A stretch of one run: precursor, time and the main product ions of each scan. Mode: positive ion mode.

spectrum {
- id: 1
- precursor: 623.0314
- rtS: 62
#mass/charge	rel_int
623.0331	100
558.0164	32
541.0090	13
540.0063	88
477.9887	36
475.9936	19
457.9819	7
455.9878	17
415.9714	14
413.9771	13
393.9704	18
391.9745	4
351.9589	6
333.9490	4
331.9535	9
291.9395	5
289.9415	5
287.9464	4
}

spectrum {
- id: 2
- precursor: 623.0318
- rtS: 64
#mass/charge	rel_int
623.0322	98
558.0165	34
541.0073	12
540.0059	100
477.9892	44
475.9930	21
457.9844	6
455.9858	20
415.9729	15
413.9753	15
393.9702	22
373.9617	4
353.9538	5
351.9594	8
333.9503	4
331.9539	12
289.9429	7
287.9472	5
}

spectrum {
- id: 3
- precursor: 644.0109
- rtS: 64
#mass/charge	rel_int
644.0129	100
642.2249	6
640.9834	7
637.9673	12
603.0222	24
602.0191	63
601.9155	7
582.0324	12
538.0024	6
520.0110	6
518.9993	9
518.0001	9
455.9902	10
455.9669	9
222.0067	7
202.9877	6
165.9663	7
164.9410	6
}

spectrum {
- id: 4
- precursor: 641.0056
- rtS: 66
#mass/charge	rel_int
604.0325	6
603.1436	5
603.0397	9
603.0038	13
602.0190	100
600.9523	7
564.3021	5
540.0148	12
518.0035	7
480.7723	6
461.9232	6
371.0082	5
306.9994	6
212.9251	6
}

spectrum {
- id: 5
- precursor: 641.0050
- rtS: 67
#mass/charge	rel_int
641.0035	21
631.0236	6
617.9857	9
603.0291	21
602.0270	100
601.9632	6
584.0194	7
582.0239	11
538.1741	7
518.0052	6
455.9821	9
428.9703	6
375.0227	6
338.1605	6
324.7473	6
261.1560	7
231.0565	6
210.9513	7
}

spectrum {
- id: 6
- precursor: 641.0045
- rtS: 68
#mass/charge	rel_int
641.0024	14
637.9730	9
603.9899	6
603.0294	18
602.0228	100
582.0054	8
557.9954	5
540.0033	12
517.9999	10
412.8193	5
389.0352	6
355.8609	5
351.1190	6
291.1483	5
274.9436	5
101.0757	8
}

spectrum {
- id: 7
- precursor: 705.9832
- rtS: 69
#mass/charge	rel_int
705.9888	29
686.9890	5
685.9769	11
659.9494	6
645.0653	5
645.0177	14
644.0132	100
643.3113	6
602.0259	35
582.0010	7
564.0441	5
534.7266	5
518.0099	11
517.9804	9
339.0115	7
316.0556	7
312.9865	5
187.1094	5
}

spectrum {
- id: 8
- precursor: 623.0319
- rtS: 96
#mass/charge	rel_int
623.0327	100
558.0170	29
541.0063	10
540.0057	91
478.9876	4
477.9895	38
475.9937	20
457.9810	5
455.9871	18
415.9718	13
413.9751	14
393.9696	19
373.9631	4
351.9609	7
331.9530	10
289.9425	6
287.9482	4
}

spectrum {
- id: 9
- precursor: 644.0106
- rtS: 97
#mass/charge	rel_int
644.0167	100
640.9746	6
603.0178	13
602.0294	88
582.0323	14
561.9867	6
520.0063	9
517.9932	14
455.9802	7
442.0920	7
425.8612	8
390.9772	8
351.9761	6
245.9341	8
241.9902	6
224.9236	8
151.0422	8
101.9994	13
}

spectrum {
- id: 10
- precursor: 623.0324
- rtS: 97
#mass/charge	rel_int
623.0319	100
559.0165	5
558.0164	32
541.0072	12
540.0056	97
478.9872	4
477.9883	37
475.9924	21
457.9814	5
455.9855	17
415.9720	15
413.9753	13
393.9700	22
373.9643	4
353.9534	4
351.9578	9
331.9529	11
289.9432	6
}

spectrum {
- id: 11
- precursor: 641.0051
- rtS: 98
#mass/charge	rel_int
641.0083	3
622.0071	3
605.1443	4
604.0230	4
603.0213	15
602.0228	100
582.0251	4
540.0099	8
539.0453	4
538.0208	3
519.9976	4
509.9604	3
457.9929	6
433.9236	4
387.9889	4
304.8485	3
300.9791	4
204.9711	3
}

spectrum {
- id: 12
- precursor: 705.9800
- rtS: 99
#mass/charge	rel_int
705.9783	76
703.9827	7
697.9643	5
685.9677	10
646.0075	6
645.0082	6
644.9543	12
644.0089	100
641.5035	5
622.0361	10
602.0167	36
581.9974	7
521.9900	8
498.9791	7
496.9570	5
477.9896	6
244.9753	6
231.0592	7
}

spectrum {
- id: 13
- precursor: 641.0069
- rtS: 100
#mass/charge	rel_int
640.9976	10
637.9720	14
604.0408	7
603.0313	23
602.9470	4
602.0237	100
601.9703	16
582.0184	7
540.0150	11
538.0067	5
455.9898	9
435.9868	4
341.2232	4
301.0558	4
290.9805	6
249.1850	5
233.0430	5
191.9614	5
}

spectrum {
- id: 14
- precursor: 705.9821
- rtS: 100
#mass/charge	rel_int
705.9802	50
685.9895	5
645.0061	9
644.0106	100
643.9437	6
636.0351	5
622.0249	6
602.0165	35
582.0156	11
573.9691	6
465.1103	5
455.9828	7
403.1720	5
382.0790	5
355.0616	5
352.9933	6
}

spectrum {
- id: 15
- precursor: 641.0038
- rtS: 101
#mass/charge	rel_int
641.0018	12
622.0195	5
617.9669	5
604.0127	4
603.0311	16
602.0213	100
601.8745	4
582.0261	7
540.0139	5
534.2158	4
518.0007	4
496.8060	4
495.9250	4
465.0858	4
436.0395	4
402.1494	4
338.2177	4
315.1724	4
}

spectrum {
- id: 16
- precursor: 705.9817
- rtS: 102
#mass/charge	rel_int
705.9824	73
703.9964	6
677.9877	10
665.9960	7
645.0213	19
644.0103	100
622.0479	16
603.0391	10
602.0201	73
601.9240	6
583.0099	6
582.0212	16
581.2245	7
524.9949	7
330.9668	5
274.9393	6
204.9729	5
186.9709	6
}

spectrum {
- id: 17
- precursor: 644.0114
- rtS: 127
#mass/charge	rel_int
644.0115	100
639.9717	6
622.0285	7
604.0113	6
603.0179	14
602.0242	55
583.0023	6
582.0103	18
578.1295	6
539.1415	6
538.0714	5
518.0048	8
455.9797	9
412.9609	6
391.9723	5
371.9601	5
353.9369	7
107.9750	6
}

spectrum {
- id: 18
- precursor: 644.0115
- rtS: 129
#mass/charge	rel_int
644.0137	100
641.0254	5
639.9587	7
637.9805	12
617.9584	4
603.0267	17
602.0264	63
582.0266	6
562.0179	8
542.0165	6
541.0038	8
517.9897	6
509.4790	7
501.9883	5
440.7840	5
437.0116	6
391.1314	5
292.2537	5
}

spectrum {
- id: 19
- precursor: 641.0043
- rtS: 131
#mass/charge	rel_int
640.9963	19
603.0269	26
602.0221	100
582.0291	4
581.9902	11
562.0172	5
540.0150	8
538.0917	4
538.0261	5
521.9846	4
479.0454	4
477.9663	5
439.9674	4
371.9738	6
331.2162	4
320.9813	4
308.7934	4
147.0464	4
}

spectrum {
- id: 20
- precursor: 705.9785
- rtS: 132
#mass/charge	rel_int
705.9874	57
685.9748	12
655.8680	6
645.0122	10
644.0070	100
622.0334	14
603.0228	12
602.0212	30
582.0317	21
551.7621	6
539.9993	6
528.9055	6
518.0005	10
462.7733	6
330.9096	6
330.0002	6
325.1495	6
310.9941	9
}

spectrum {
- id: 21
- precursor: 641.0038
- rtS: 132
#mass/charge	rel_int
641.0105	12
622.0339	9
604.0152	13
603.0248	9
602.0238	100
599.9729	6
592.2590	4
582.0324	5
581.8627	4
551.0070	4
540.0002	7
527.0877	4
521.0661	4
517.9980	8
508.7671	4
479.9786	6
456.9885	5
232.0495	4
}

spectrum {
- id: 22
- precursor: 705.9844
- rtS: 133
#mass/charge	rel_int
705.9834	28
704.0077	6
685.9752	4
657.9810	6
645.0243	14
644.0139	100
615.9634	5
602.0222	19
593.9426	4
582.0410	5
582.0053	5
520.0843	4
495.9835	4
426.9356	4
409.1182	5
366.0122	5
319.2279	5
193.1966	4
}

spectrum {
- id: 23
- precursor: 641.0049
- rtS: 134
#mass/charge	rel_int
640.9960	15
637.9837	6
622.0267	9
603.0310	24
602.0236	100
582.0026	10
541.9952	6
541.0117	5
540.0148	5
538.0146	9
519.9982	11
477.9801	6
476.9771	5
460.9096	5
352.0987	6
351.8954	5
329.9946	6
220.9377	5
}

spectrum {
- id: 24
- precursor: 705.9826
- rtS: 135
#mass/charge	rel_int
705.9786	49
685.9998	9
685.9564	6
677.9937	5
658.0072	6
646.0526	5
646.0104	12
645.0307	13
644.0138	100
643.9616	9
622.0362	9
602.0244	49
540.0084	7
538.0098	7
498.1815	5
233.0671	7
222.0355	6
191.9590	5
}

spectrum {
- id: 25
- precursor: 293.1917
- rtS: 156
#mass/charge	rel_int
284.1879	4
245.1497	5
228.1257	4
214.1007	3
210.1123	6
207.0847	4
203.1108	17
202.1084	100
202.0719	5
184.1657	4
175.0683	3
145.0529	29
137.0861	3
137.0073	5
128.0979	3
123.1204	20
102.0968	24
95.0916	10
}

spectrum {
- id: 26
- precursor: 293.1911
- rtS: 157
#mass/charge	rel_int
284.1825	3
271.0547	2
229.1242	3
228.1233	4
203.1115	10
202.1080	100
193.1385	8
184.1683	5
162.0753	3
146.0551	7
145.0542	27
127.0508	2
124.1249	2
123.1206	11
103.1003	3
102.0979	27
96.0954	4
95.0537	2
}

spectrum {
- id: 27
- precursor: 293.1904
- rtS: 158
#mass/charge	rel_int
291.1520	4
284.1843	7
228.1235	9
203.1138	20
202.1085	100
193.1410	6
180.1148	2
162.0803	6
156.1106	2
146.0586	4
145.0525	31
128.1140	3
125.1251	3
123.1192	23
117.0793	3
102.0973	36
102.0369	3
95.0899	3
}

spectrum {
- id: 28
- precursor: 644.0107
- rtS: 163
#mass/charge	rel_int
644.0112	76
603.0478	10
602.0259	100
582.0261	16
561.9912	7
518.0067	16
492.9449	7
475.9837	9
455.9851	7
454.1455	7
447.5112	8
349.1064	7
313.0600	7
298.1146	7
290.9198	7
209.1435	9
207.0305	7
125.9966	8
}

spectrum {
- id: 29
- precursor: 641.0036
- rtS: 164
#mass/charge	rel_int
637.9725	4
622.0275	7
604.0323	6
603.0261	9
602.0227	100
582.0101	7
539.9968	5
537.9515	4
518.0012	6
496.9998	4
420.2028	4
390.1674	4
359.1387	4
337.2134	4
329.6765	4
257.1154	4
243.1345	4
204.1016	4
}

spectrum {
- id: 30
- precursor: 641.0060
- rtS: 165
#mass/charge	rel_int
641.0093	12
637.9943	5
620.9609	4
603.0338	11
602.0239	100
601.9388	5
585.1719	6
582.0108	7
539.9991	9
538.0145	4
518.0237	4
508.6970	4
499.9801	5
415.9704	6
376.9297	4
351.9487	4
273.0813	4
265.1016	4
}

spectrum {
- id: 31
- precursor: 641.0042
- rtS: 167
#mass/charge	rel_int
641.0068	20
624.0089	5
622.0575	6
603.0222	19
602.0223	100
582.0157	16
568.2546	5
540.0046	8
538.0009	7
459.9726	6
386.0539	5
373.0851	5
333.9599	6
300.9817	5
263.1392	7
215.1016	5
213.1268	8
166.0563	5
}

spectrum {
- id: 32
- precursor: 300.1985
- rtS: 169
#mass/charge	rel_int
245.1479	47
227.1379	11
216.1259	82
203.1087	14
202.1078	100
193.1392	9
176.0955	8
169.0992	9
162.0786	8
159.0667	33
145.0531	41
144.1049	13
144.0694	11
143.1158	9
143.0951	9
124.1264	13
123.1221	41
116.1110	27
}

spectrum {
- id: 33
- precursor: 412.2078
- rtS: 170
#mass/charge	rel_int
360.2503	10
331.2162	9
307.1631	7
269.0174	9
250.0761	8
241.1337	10
216.1237	22
213.1717	7
211.1162	8
204.0720	14
202.1154	14
184.0757	100
184.0459	10
178.0312	7
175.0769	7
173.1318	16
167.0736	7
110.0784	7
}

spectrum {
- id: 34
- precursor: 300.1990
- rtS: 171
#mass/charge	rel_int
245.1489	44
242.1428	7
228.1230	10
227.1412	14
217.1241	12
216.1236	81
203.1173	9
202.1084	100
188.0883	7
162.0765	8
159.0669	16
145.0552	12
143.1224	27
141.0918	7
123.1213	32
116.1127	8
102.0975	9
99.0482	14
}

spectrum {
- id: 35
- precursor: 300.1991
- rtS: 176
#mass/charge	rel_int
242.1405	5
239.0902	20
228.1265	6
217.1272	6
216.1239	47
203.1105	13
202.1079	100
176.0930	4
169.1035	3
159.0672	19
145.0517	17
143.1189	4
128.1087	4
123.1214	34
116.1099	4
115.0436	6
102.0960	32
101.0291	6
}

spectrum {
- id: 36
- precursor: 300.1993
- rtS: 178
#mass/charge	rel_int
245.1489	6
239.0908	13
228.1257	10
227.1419	6
217.1284	6
216.1258	46
203.1142	7
202.1092	100
184.1680	8
159.0685	20
145.0541	16
143.1184	7
143.0983	4
124.1224	7
123.1209	38
115.0448	8
102.0971	48
99.0484	4
}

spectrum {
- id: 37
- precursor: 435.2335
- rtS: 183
#mass/charge	rel_int
421.2533	8
276.1427	67
261.1194	7
258.1489	9
257.1918	6
245.1579	7
234.1131	13
219.0764	6
185.9798	6
161.9864	6
159.1168	6
147.0862	7
144.1099	13
142.0362	8
141.1490	7
133.0535	100
125.0664	8
120.0888	7
}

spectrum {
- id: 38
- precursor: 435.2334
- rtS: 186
#mass/charge	rel_int
419.0690	5
395.4159	5
285.1129	5
277.1477	21
276.1432	66
271.9308	5
258.1322	38
257.1896	11
255.1326	5
245.1517	13
229.0715	5
201.1191	6
161.0423	8
145.1055	5
144.1049	14
133.0542	100
132.0673	10
98.1018	8
}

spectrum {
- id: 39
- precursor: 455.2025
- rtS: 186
#mass/charge	rel_int
347.3668	5
297.1203	8
296.1125	68
278.1012	18
250.1007	6
228.1557	5
218.1343	5
200.1405	20
179.0911	13
179.0481	6
178.0882	100
177.0912	6
156.1017	5
155.1246	5
132.0845	59
129.0757	5
117.0573	5
101.0307	5
}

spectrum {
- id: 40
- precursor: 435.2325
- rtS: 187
#mass/charge	rel_int
400.1635	5
399.1582	5
309.1853	5
277.1451	11
276.1421	89
258.1347	39
253.0951	5
202.1110	6
169.1339	6
147.0840	6
144.1057	25
135.0604	4
134.0547	6
133.0541	100
130.0558	5
126.0993	6
115.0427	6
113.1131	5
}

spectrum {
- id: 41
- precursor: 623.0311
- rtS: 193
#mass/charge	rel_int
623.0314	100
558.0159	31
541.0075	11
540.0051	99
477.9887	38
475.9940	21
457.9839	6
455.9862	20
415.9725	14
413.9756	14
393.9699	21
373.9629	4
353.9563	4
351.9588	9
331.9537	12
289.9431	5
287.9471	4
269.9378	4
}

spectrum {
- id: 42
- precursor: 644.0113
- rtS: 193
#mass/charge	rel_int
644.0086	86
640.0003	8
637.9755	7
624.2935	7
622.0353	14
603.0121	15
602.0233	100
582.0157	9
520.0977	7
520.0115	7
492.0631	7
469.2327	6
393.1548	6
375.1661	7
371.9656	7
321.1507	7
283.1760	8
166.0764	7
}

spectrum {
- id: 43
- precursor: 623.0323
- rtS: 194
#mass/charge	rel_int
623.0314	98
559.0203	4
558.0162	35
541.0096	12
540.0059	100
477.9888	41
475.9915	23
457.9839	6
455.9849	20
415.9711	15
413.9755	14
393.9696	24
373.9631	4
353.9544	6
351.9595	9
331.9545	10
289.9424	7
287.9480	5
}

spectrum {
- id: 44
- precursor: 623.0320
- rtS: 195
#mass/charge	rel_int
623.0321	93
559.0191	6
558.0170	32
541.0093	13
540.0074	100
478.9893	5
477.9895	39
475.9939	23
457.9808	8
455.9870	19
415.9716	14
413.9764	15
393.9702	23
373.9648	5
353.9558	4
351.9590	8
331.9532	12
289.9432	8
}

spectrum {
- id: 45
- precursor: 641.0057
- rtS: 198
#mass/charge	rel_int
640.9987	13
636.9937	8
631.0008	11
619.9603	9
603.0370	26
602.0224	100
541.0162	9
540.0007	15
468.1635	11
441.2182	10
436.1707	9
373.1891	8
370.9498	9
363.1879	9
361.1293	13
339.0266	8
307.1555	10
216.0861	13
}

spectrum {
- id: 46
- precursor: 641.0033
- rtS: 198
#mass/charge	rel_int
603.0342	15
602.0243	100
581.9985	9
561.9990	12
518.0044	8
484.2675	7
479.2510	7
479.0603	7
454.0141	11
443.1896	8
391.1683	7
383.1694	8
351.1065	7
339.0013	8
275.1640	9
269.0985	7
265.1333	7
136.0964	9
}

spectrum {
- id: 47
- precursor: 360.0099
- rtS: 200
#mass/charge	rel_int
339.1381	5
337.1887	5
332.0297	6
288.0593	5
255.0686	7
248.9438	5
237.0692	7
233.0721	8
221.0880	10
215.0655	6
206.9754	6
204.0674	5
203.0646	100
199.0987	6
177.0925	8
166.0886	6
163.0815	5
157.0039	6
}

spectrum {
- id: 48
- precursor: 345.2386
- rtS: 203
#mass/charge	rel_int
288.1972	12
271.1794	15
262.1900	3
261.1609	15
239.1495	4
234.1716	5
233.1645	46
227.1807	5
186.1183	4
185.1040	12
176.1249	8
175.1203	32
173.1285	3
142.0884	3
120.0844	32
115.1358	13
114.1320	100
114.0957	5
}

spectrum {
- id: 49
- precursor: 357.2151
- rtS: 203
#mass/charge	rel_int
324.2134	9
301.1548	5
245.1453	7
242.1380	7
233.0766	6
228.1251	7
217.1246	6
216.1241	100
209.1313	5
202.1087	52
189.0935	5
159.0693	52
145.1029	6
145.0551	10
123.1199	15
116.0800	4
109.0752	5
99.0511	7
}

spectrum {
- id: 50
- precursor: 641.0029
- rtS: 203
#mass/charge	rel_int
641.0015	20
637.9495	10
620.3013	8
603.0355	26
602.0248	100
540.0123	10
518.0037	10
494.7177	8
487.1109	11
479.0107	8
455.9827	14
403.1467	8
399.2598	8
350.9472	9
339.2270	11
289.0143	9
252.0560	9
203.0137	10
}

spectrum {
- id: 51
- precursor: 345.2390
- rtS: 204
#mass/charge	rel_int
305.1402	3
288.2009	5
271.1771	8
261.1590	13
243.1731	4
239.1533	3
234.1665	7
233.1645	25
185.1039	10
176.1297	2
175.1204	15
143.0855	2
121.0872	4
120.0851	19
115.1343	9
114.1323	100
114.0978	5
}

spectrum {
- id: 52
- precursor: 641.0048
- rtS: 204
#mass/charge	rel_int
641.0052	16
621.1786	9
603.2241	6
603.0181	20
602.0262	100
582.0046	13
540.0170	6
518.0189	10
515.1942	7
466.1037	9
464.1533	6
375.1431	7
332.9355	7
317.1766	7
307.1353	8
215.1398	7
151.0424	8
116.0718	8
}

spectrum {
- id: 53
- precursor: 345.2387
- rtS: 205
#mass/charge	rel_int
288.1999	8
271.1801	5
262.1459	2
261.1586	7
234.1674	4
233.1651	23
185.1051	14
175.1199	12
120.0845	13
115.1372	7
114.1323	100
114.0949	3
}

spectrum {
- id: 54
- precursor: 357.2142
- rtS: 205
#mass/charge	rel_int
355.2737	5
324.2241	8
245.1497	7
242.1362	6
228.1234	7
227.1437	5
217.1258	6
216.1233	100
204.1170	4
203.1102	9
202.1098	48
162.0802	5
159.0682	36
145.0537	13
144.0673	6
123.1212	10
115.0411	10
99.0508	6
}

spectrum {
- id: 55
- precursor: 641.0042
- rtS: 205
#mass/charge	rel_int
640.9979	17
639.3459	6
637.9549	6
633.0845	6
603.0278	24
602.0204	100
601.9511	8
601.8828	6
578.2629	9
562.0108	8
558.0435	6
461.1243	7
455.9719	8
372.9639	8
299.1553	7
213.1227	6
203.0687	6
147.0440	6
}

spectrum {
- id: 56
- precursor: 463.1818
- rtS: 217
#mass/charge	rel_int
463.1838	100
448.1457	8
437.0949	6
337.2056	8
327.1305	6
301.0714	15
295.0304	6
287.1421	16
261.1118	6
242.0799	7
239.0949	6
219.1473	6
202.1157	7
184.0759	8
164.9348	6
140.9997	7
136.0648	7
98.0751	7
}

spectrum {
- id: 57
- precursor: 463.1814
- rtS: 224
#mass/charge	rel_int
463.1817	100
448.1620	8
447.1655	3
419.1401	3
402.0997	3
401.1288	3
385.2411	3
318.1292	3
287.1411	4
249.0545	3
238.0322	3
225.1256	3
201.0642	3
199.0353	16
191.0325	3
134.0135	3
121.0346	3
107.0466	3
}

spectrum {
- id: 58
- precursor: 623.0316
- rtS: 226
#mass/charge	rel_int
623.0324	89
558.0168	32
541.0065	11
540.0057	100
478.9857	4
477.9885	38
475.9937	20
457.9839	6
455.9875	19
415.9731	15
413.9752	14
393.9706	23
353.9566	5
351.9584	8
333.9501	4
331.9536	11
291.9382	5
289.9439	7
}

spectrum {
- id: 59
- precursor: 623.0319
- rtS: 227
#mass/charge	rel_int
623.0320	93
558.0160	32
541.0090	12
540.0056	100
478.9847	4
477.9891	37
475.9923	22
457.9820	6
455.9868	18
415.9714	12
413.9768	13
393.9695	24
373.9649	4
353.9550	5
351.9600	10
331.9527	12
289.9422	5
269.9373	5
}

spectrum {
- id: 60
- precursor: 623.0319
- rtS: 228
#mass/charge	rel_int
623.0328	91
558.0164	32
541.0081	11
540.0057	100
478.9889	5
477.9887	37
475.9943	24
457.9813	7
455.9873	20
415.9725	13
413.9771	14
395.9646	5
393.9688	21
353.9550	4
351.9599	8
331.9550	12
289.9429	7
287.9481	5
}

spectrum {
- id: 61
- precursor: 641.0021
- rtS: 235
#mass/charge	rel_int
630.9996	7
619.9728	6
617.9773	7
603.0169	20
602.0217	100
582.0089	5
517.9980	7
492.1615	5
443.2247	6
378.8800	5
356.2219	5
329.1244	6
236.1247	5
231.1225	5
211.1022	5
164.9400	6
139.0546	5
109.0687	5
}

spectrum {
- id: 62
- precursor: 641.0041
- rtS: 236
#mass/charge	rel_int
640.9957	13
603.0233	19
602.0299	100
561.9926	6
543.0958	7
542.0001	6
539.9990	13
517.9878	11
514.9875	6
488.1735	6
392.9752	7
348.9869	6
309.1120	6
301.1431	6
225.0194	6
190.9713	6
139.0428	8
106.0473	6
}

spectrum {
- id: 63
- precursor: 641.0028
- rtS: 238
#mass/charge	rel_int
641.0066	11
637.9643	6
603.0271	20
602.0223	100
585.2299	4
583.0074	5
582.0234	8
579.2808	5
549.2544	4
540.0001	6
537.9991	7
462.6720	6
411.1809	5
396.8535	4
386.9836	5
284.1798	5
185.0615	6
175.0223	4
}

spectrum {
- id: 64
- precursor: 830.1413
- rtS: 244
#mass/charge	rel_int
691.8392	7
644.8645	5
644.0094	12
448.0853	6
401.1472	6
374.2134	7
213.1522	9
213.1142	7
211.0998	6
210.1486	9
210.1192	22
209.1170	100
208.1306	7
169.1311	7
151.0783	5
137.0573	9
}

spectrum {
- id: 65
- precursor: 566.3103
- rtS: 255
#mass/charge	rel_int
566.3116	8
381.2013	5
377.1971	4
363.1767	4
362.2038	3
317.0752	5
283.1146	4
262.0880	4
261.1011	22
251.1264	4
245.0793	4
228.0625	4
219.1743	4
185.0798	11
184.0770	100
183.9194	4
137.0921	5
102.0793	4
}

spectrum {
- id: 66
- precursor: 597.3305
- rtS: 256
#mass/charge	rel_int
453.2504	4
429.2131	9
413.2586	3
412.2084	8
411.2060	36
337.2068	3
288.0588	3
287.0596	7
280.1207	4
279.1131	14
263.0896	4
262.1077	6
261.1016	100
243.0877	10
231.0982	5
225.0813	7
170.0743	3
139.0782	4
}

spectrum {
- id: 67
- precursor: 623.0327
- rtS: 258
#mass/charge	rel_int
623.0323	94
558.0173	34
541.0089	12
540.0062	100
478.9857	5
477.9896	42
475.9925	24
457.9821	6
455.9864	19
415.9718	15
413.9756	16
395.9677	5
393.9705	23
373.9646	5
351.9586	9
331.9538	10
291.9377	5
289.9431	8
}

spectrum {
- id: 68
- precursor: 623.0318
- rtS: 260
#mass/charge	rel_int
623.0316	100
558.0157	36
541.0084	12
540.0051	100
478.9848	5
477.9878	36
475.9932	23
457.9826	6
455.9869	21
415.9716	15
413.9759	14
395.9670	5
393.9702	21
353.9532	5
351.9592	10
331.9530	12
289.9427	9
287.9468	4
}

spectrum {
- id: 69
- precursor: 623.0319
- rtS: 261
#mass/charge	rel_int
623.0315	100
559.0181	4
558.0159	29
541.0067	10
540.0057	91
478.9849	4
477.9887	32
475.9922	20
457.9839	5
455.9855	15
415.9724	10
413.9764	12
393.9694	18
353.9539	4
351.9602	7
331.9527	11
289.9424	4
}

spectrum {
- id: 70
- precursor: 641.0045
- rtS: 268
#mass/charge	rel_int
641.0042	10
637.9683	7
604.0146	5
603.0184	5
602.0228	100
582.0163	11
540.0030	8
538.0086	7
518.0153	9
477.9935	7
462.0654	5
435.9206	5
338.3699	8
277.1782	6
219.1032	7
184.0753	6
138.1335	5
103.0126	5
}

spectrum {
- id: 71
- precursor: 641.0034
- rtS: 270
#mass/charge	rel_int
610.8854	11
604.0184	8
603.0308	24
602.0245	100
539.2164	9
517.9937	9
417.0327	10
401.2236	11
373.0237	10
367.1255	8
341.1522	10
296.0918	14
265.0942	9
222.8872	9
212.9339	11
211.9390	18
125.9972	9
}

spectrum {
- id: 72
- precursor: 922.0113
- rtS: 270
#mass/charge	rel_int
922.0168	100
651.2661	3
644.0586	4
639.3686	4
621.4421	4
536.3832	6
474.2266	4
436.7292	4
409.2823	4
324.2193	7
301.0927	3
261.1093	4
243.0637	4
231.0938	10
209.1230	5
204.0795	5
195.8417	5
186.0681	4
}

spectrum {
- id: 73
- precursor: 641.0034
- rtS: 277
#mass/charge	rel_int
641.0054	10
637.3906	7
622.0284	10
603.0193	9
602.0277	100
562.0244	9
525.0908	7
489.0472	9
455.2145	7
373.1952	8
367.8259	6
351.2565	7
273.0385	7
236.1508	7
195.0097	7
183.1100	7
160.0415	7
123.1234	8
}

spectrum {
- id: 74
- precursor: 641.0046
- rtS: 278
#mass/charge	rel_int
607.0250	13
604.0502	17
603.0425	18
602.0170	100
601.9474	23
582.0245	14
461.0818	13
420.0266	13
418.1405	22
354.9641	12
331.1670	12
327.1237	13
303.0688	11
259.1434	14
207.0519	11
204.0297	11
187.1505	13
149.0611	11
}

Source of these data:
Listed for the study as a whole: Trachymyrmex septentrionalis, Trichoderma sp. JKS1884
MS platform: maXis
Run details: time: day 2; extract: dichloromethane:methanol 2:1; treatment: PBS control; material: ants
Title: Trachymyrmex septentrionalis fungus garden - time-course colonization with JKS1884
